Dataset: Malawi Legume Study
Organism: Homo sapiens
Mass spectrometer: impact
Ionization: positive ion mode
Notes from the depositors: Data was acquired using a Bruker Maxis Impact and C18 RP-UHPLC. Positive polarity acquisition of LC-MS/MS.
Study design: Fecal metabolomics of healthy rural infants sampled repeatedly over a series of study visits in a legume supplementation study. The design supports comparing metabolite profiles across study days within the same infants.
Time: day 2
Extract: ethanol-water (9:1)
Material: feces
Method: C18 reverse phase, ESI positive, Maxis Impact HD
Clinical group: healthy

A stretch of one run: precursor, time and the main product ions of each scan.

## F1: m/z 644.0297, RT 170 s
mz,intensity
641.0070,100
602.0217,41
641.5087,23
642.0081,14
393.9703,10
622.0305,8
455.9857,8
436.0139,7
183.1082,7
518.0044,6

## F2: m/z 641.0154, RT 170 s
mz,intensity
602.0213,100
582.0236,26
538.0172,20
521.9897,15
517.9896,11
353.9638,11
597.9528,10
270.9823,10
479.9795,10
478.0116,9

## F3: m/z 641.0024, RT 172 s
mz,intensity
641.0060,100
602.0208,74
599.9620,14
455.9858,13
371.0332,12
518.0038,11
598.0640,11
582.0205,10
268.9271,10
548.6691,10

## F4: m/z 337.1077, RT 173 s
mz,intensity
337.1042,100
261.1606,12
176.1070,6
233.1668,4
223.1048,4
157.0814,3
268.9629,3
331.2169,3
120.0780,3
177.1078,3

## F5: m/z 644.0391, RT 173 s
mz,intensity
641.0078,100
602.0204,61
641.5017,34
582.0162,19
553.5765,18
316.9444,18
603.0212,15
562.3774,15
538.0337,12
537.9229,12

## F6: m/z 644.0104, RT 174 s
mz,intensity
644.0115,100
641.0047,26
602.0218,10
641.5070,9
642.0093,4
567.5577,3
622.0306,2
395.9714,2
518.0070,2
429.3847,2

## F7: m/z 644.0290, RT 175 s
mz,intensity
641.0043,100
602.0292,51
641.5078,34
640.9556,15
562.0065,12
603.0306,11
641.2168,10
204.9797,9
642.0023,9
517.9929,8

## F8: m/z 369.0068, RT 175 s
mz,intensity
247.9362,100
360.0086,58
201.9860,39
204.9678,39
228.9103,39
348.0063,37
243.9372,36
226.9163,35
271.9382,35
227.9660,32

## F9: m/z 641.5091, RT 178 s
mz,intensity
602.0209,100
641.5135,25
597.9624,22
622.0367,18
386.1761,18
637.9888,17
305.9612,16
228.9375,15
342.8946,15
369.0749,14

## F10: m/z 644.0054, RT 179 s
mz,intensity
644.0115,100
641.0056,46
602.0231,19
641.5207,11
603.0338,7
519.9970,5
543.0359,5
123.9930,4
330.1059,4
641.0751,4

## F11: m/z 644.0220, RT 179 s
mz,intensity
641.0070,100
602.0197,28
641.5175,18
622.0322,8
541.9976,8
582.0316,8
499.5703,7
518.0212,7
351.1971,6
516.7969,6

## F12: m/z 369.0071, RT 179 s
mz,intensity
118.0059,100
328.7213,92
247.9315,81
331.9524,81
246.1608,79
245.9279,69
367.1837,69
223.0174,67
254.9167,63
279.1530,63

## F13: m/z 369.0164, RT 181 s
mz,intensity
349.0027,100
247.9304,84
317.9971,82
358.0230,76
350.0117,71
204.9787,69
326.1079,69
292.9122,65
317.0950,57
353.3639,57

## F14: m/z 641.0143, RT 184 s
mz,intensity
641.0081,100
602.0283,69
582.0111,21
312.9133,15
601.9524,13
518.0009,12
519.9960,12
497.9926,11
393.9833,10
603.0178,10

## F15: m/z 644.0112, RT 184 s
mz,intensity
644.0095,100
641.0047,27
602.0197,13
641.5067,13
641.2294,3
436.0010,2
576.6037,2
382.0734,2
388.4323,2
584.5037,2

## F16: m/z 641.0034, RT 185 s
mz,intensity
640.9996,100
602.0184,82
622.0358,26
582.0123,19
368.9844,14
601.9680,14
394.9534,12
457.4698,12
539.9881,12
218.0484,11

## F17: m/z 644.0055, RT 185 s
mz,intensity
644.0101,100
641.0060,27
602.0205,11
641.5071,5
642.0167,2
641.4524,2
517.9853,2
640.5776,2
311.0141,2
577.1207,2

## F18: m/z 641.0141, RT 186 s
mz,intensity
602.0191,100
539.9840,28
582.0193,28
599.9478,24
289.9352,21
602.1035,21
300.9462,18
334.1434,18
599.0217,18
626.2572,18

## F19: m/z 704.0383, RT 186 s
mz,intensity
644.0117,100
645.0136,27
602.0240,10
340.1816,10
582.0171,10
499.9956,10
249.1282,8
478.0084,8
645.1691,8
519.6326,8

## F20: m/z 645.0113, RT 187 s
mz,intensity
645.0146,100
602.0188,43
641.5070,25
603.0166,13
186.0773,13
629.7527,12
270.9240,11
472.2118,11
244.0543,11
642.5173,11

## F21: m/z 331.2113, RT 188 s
mz,intensity
331.2089,100
149.0597,25
297.8974,17
329.1888,17
232.9244,11
286.0441,11
81.0675,10
109.0294,10
189.0101,10
154.9986,10

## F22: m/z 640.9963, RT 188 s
mz,intensity
641.0027,100
602.0255,51
582.0212,15
203.1045,11
542.0019,11
624.3063,10
288.9047,9
517.9905,9
637.9791,9
447.0846,8

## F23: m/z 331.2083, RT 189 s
mz,intensity
331.2070,100
329.1987,14
149.0613,9
105.0321,9
325.0371,8
300.0768,8
233.0721,7
173.0157,7
225.1200,7
86.0963,7

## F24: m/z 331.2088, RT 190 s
mz,intensity
331.2088,100
149.0595,15
329.1970,11
210.8378,6
86.0984,6
239.9561,6
265.9067,5
151.0664,4
201.9632,4
166.0624,4

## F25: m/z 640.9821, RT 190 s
mz,intensity
602.0215,100
582.0121,31
603.0155,29
540.0291,21
255.0136,21
361.9030,21
248.1233,20
568.5338,20
285.9631,19
541.9902,19

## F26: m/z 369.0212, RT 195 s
mz,intensity
360.0057,100
348.9999,84
339.2283,69
285.9537,68
317.9492,62
169.1089,54
297.6829,53
285.8880,50
333.9061,50
307.8853,49

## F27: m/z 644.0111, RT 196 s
mz,intensity
644.0123,100
602.0214,18
640.9963,16
641.5024,12
603.0369,5
582.0189,4
637.9617,4
264.0279,3
538.0219,3
642.0111,3

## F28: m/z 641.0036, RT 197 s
mz,intensity
641.0055,100
602.0215,68
582.0186,19
562.0135,16
243.9425,14
215.1332,14
603.0445,14
435.9783,12
524.9969,11
348.6674,11

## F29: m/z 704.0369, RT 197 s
mz,intensity
644.0046,100
602.0102,20
622.0377,16
645.0084,13
573.9734,11
334.1021,10
623.0145,10
696.8167,10
297.1425,10
619.8935,10

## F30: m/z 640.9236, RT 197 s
mz,intensity
602.0275,100
582.0240,80
302.7649,42
236.0069,36
537.8739,36
638.3019,36
352.1993,33
579.9730,33
136.0743,31
197.1362,31

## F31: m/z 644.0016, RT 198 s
mz,intensity
641.0095,100
602.0249,78
641.5103,59
517.9950,19
642.0105,15
636.0258,13
600.0535,12
435.9833,11
455.9878,11
542.1752,11

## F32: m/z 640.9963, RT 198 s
mz,intensity
602.0254,100
641.0057,66
373.9698,25
299.1315,18
540.0101,17
582.0065,15
542.0005,13
500.2682,13
254.1520,13
320.0872,13

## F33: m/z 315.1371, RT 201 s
mz,intensity
149.0597,100
297.1238,13
168.0856,13
144.0824,11
287.1374,11
290.0209,11
141.0949,10
256.1180,10
255.1157,9
146.9980,9

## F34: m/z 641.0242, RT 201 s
mz,intensity
602.0180,100
630.9954,36
603.0224,34
637.9730,28
314.8413,26
171.0173,23
186.9649,23
542.2563,23
350.0754,23
597.9882,23

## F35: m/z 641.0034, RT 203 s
mz,intensity
641.0034,100
602.0286,61
603.0278,12
340.2223,11
455.9880,11
540.0042,10
298.0755,10
625.2497,9
615.3984,9
313.1568,9

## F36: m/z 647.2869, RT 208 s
mz,intensity
644.0160,100
497.0763,34
441.0907,34
423.0840,25
279.0397,22
557.0914,20
644.9999,19
381.0769,18
647.2928,17
645.0275,16

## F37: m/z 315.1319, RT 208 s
mz,intensity
149.0587,100
258.1299,14
315.1304,14
77.0405,12
105.0264,11
147.1165,11
205.0002,11
253.1274,10
266.9745,10
209.9539,10

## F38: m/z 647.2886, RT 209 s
mz,intensity
644.0104,100
645.0112,45
647.2957,30
497.0862,26
423.0829,22
557.0994,20
219.0125,15
170.9980,14
145.0507,12
441.0975,11

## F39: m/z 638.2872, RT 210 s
mz,intensity
602.0181,100
638.2810,61
481.0872,39
582.0140,38
517.9936,27
347.0884,25
127.0400,23
559.1014,21
423.3612,20
252.9380,19

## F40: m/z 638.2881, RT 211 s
mz,intensity
602.0222,100
638.2859,38
237.0335,19
603.0208,17
174.0242,16
622.0371,16
259.0982,15
355.3160,14
205.1872,14
209.9522,14

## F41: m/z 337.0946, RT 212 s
mz,intensity
331.2194,100
233.1669,67
114.0720,53
191.0195,50
227.0746,45
275.1307,42
314.0263,42
329.0935,41
265.1455,39
335.1786,36

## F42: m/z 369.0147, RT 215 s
mz,intensity
353.9567,100
360.0180,84
210.9259,75
247.9345,72
285.8884,69
245.9308,59
347.2511,56
349.0025,49
255.0573,45
271.9398,45

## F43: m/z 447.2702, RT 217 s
mz,intensity
447.2726,100
261.1173,11
371.2600,11
316.0987,11
327.2740,10
303.0868,10
86.0332,9
424.4933,9
234.9921,9
444.2344,9

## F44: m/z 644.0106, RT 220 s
mz,intensity
644.0114,100
602.0206,18
641.0026,13
641.5120,9
296.6832,4
640.9388,3
244.9241,3
382.6518,3
453.9899,3
642.5063,3

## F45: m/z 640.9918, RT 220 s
mz,intensity
602.0241,100
641.0011,94
517.9937,25
623.2157,24
605.7422,23
159.0974,20
358.0710,20
503.2360,20
639.3113,20
443.9813,20

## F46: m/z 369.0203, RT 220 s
mz,intensity
228.9697,100
338.0146,84
337.9612,79
226.1709,71
316.9434,69
271.9372,64
297.9888,57
97.0632,56
182.1227,56
361.0677,56

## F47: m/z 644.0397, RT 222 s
mz,intensity
641.0016,100
602.0208,65
582.0257,38
245.9395,31
622.0331,27
613.0861,26
532.6914,26
642.0267,25
334.9628,24
330.1997,23

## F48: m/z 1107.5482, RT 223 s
mz,intensity
439.3578,100
1107.5565,66
440.3593,57
421.3487,48
783.4606,35
381.3167,32
457.3656,31
615.3914,26
321.0814,19
784.4412,18

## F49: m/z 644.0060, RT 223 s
mz,intensity
644.0140,100
641.0021,24
602.0156,16
641.5051,16
526.2642,8
518.0059,6
637.9800,6
582.0228,5
455.9873,4
527.1795,4

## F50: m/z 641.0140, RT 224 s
mz,intensity
641.0045,100
602.0229,40
537.8017,25
582.0080,21
253.8002,21
345.1824,18
622.0358,18
585.1728,18
317.0031,16
517.1162,16

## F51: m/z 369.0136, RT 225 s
mz,intensity
109.1033,100
297.9877,74
269.9337,70
349.0356,70
348.0156,67
179.7843,66
247.9329,64
138.9888,63
276.9920,61
350.0089,60

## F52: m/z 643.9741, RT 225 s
mz,intensity
641.0053,100
602.0204,57
641.5078,25
641.9955,24
591.0071,18
185.0948,17
269.9390,17
455.9911,14
554.2516,14
558.7731,14

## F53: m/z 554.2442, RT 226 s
mz,intensity
554.2471,100
537.2390,18
536.2297,14
518.2297,14
522.2488,11
501.2177,9
500.2301,7
508.5766,7
426.1560,7
208.9626,7

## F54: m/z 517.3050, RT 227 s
mz,intensity
462.2680,100
463.2689,47
480.2784,44
337.2561,42
126.0207,31
319.2423,24
464.2715,22
338.2544,18
208.0629,16
481.2777,14

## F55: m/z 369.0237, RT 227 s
mz,intensity
349.0061,100
247.9336,85
338.0110,58
350.0081,54
327.8668,44
245.9322,42
282.3019,42
275.1609,39
329.9737,39
303.1844,37

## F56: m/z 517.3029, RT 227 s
mz,intensity
462.2672,100
463.2679,44
480.2819,38
337.2527,35
227.1463,21
126.0208,19
319.2461,11
481.2753,9
498.2903,9
208.0671,7

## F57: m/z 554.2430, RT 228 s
mz,intensity
554.2480,100
500.2158,20
518.2288,9
536.2216,5
284.0452,5
520.2278,5
538.2796,5
370.9875,4
352.8967,4
146.0679,4

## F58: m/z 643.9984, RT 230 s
mz,intensity
641.0016,100
641.5041,43
602.0181,37
582.0142,21
637.9742,21
603.0144,17
319.0093,16
456.2665,14
358.2582,13
642.0015,13

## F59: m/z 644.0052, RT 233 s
mz,intensity
641.0079,100
602.0249,54
637.9810,47
641.5158,36
620.9620,28
415.3162,27
614.1777,25
582.0164,25
362.1664,23
586.0013,23

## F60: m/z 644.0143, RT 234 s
mz,intensity
644.0095,100
641.0071,24
602.0207,8
641.4925,8
642.0210,3
497.4856,3
505.4758,3
582.0186,2
637.9663,2
641.5630,2
